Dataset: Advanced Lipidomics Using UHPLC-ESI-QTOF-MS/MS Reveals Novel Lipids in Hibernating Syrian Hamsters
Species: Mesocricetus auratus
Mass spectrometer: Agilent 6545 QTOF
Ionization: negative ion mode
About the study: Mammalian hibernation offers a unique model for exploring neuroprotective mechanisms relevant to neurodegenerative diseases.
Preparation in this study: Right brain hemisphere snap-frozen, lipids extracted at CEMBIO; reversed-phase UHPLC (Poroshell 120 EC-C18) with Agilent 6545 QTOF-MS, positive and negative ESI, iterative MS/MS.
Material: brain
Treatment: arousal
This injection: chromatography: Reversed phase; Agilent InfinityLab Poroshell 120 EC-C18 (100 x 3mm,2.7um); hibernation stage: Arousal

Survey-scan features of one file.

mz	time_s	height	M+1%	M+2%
954.721	737	3.2e3	75	29
902.686	737	2.3e3	-	-
938.756	737	2.1e3	70	-
926.690	737	1.9e3	-	-
581.529	737	1.3e3	-	-
1036.723	737	1.3e3	94	-
677.567	737	1.3e3	-	-
899.683	737	1.1e3	-	-
782.685	737	8.6e2	-	-
704.584	737	7.9e2	-	-
409.404	737	5.3e3	-	-
626.358	737	3.5e3	63	-
928.700	737	2.3e3	55	-
359.186	737	8.3e2	-	-
762.621	738	4.4e3	45	-
990.788	738	4.3e3	57	22
741.603	738	4.0e3	51	-
695.580	738	1.5e3	-	-
1495.959	738	1.3e3	99	-
984.688	738	1.3e3	55	-
255.196	738	9.7e2	-	-
1517.944	738	9.2e2	101	-
627.522	738	8.0e2	-	-
860.674	738	7.1e2	-	-
685.609	738	4.7e3	63	-
648.628	738	1.9e3	-	-
658.589	738	1.2e3	-	-
242.965	738	8.9e2	-	-
965.999	738	7.7e2	-	-
528.967	738	7.6e2	-	-
217.002	739	3.5e3	-	-
691.544	739	2.4e3	52	58
755.652	739	1.8e3	-	-
884.718	739	1.3e3	-	-
1521.974	739	1.2e3	109	-
483.304	739	1.0e3	-	-
759.612	739	1.0e3	-	-
625.570	739	9.6e2	-	-
313.165	739	9.5e2	-	-
1543.959	739	9.1e2	80	-
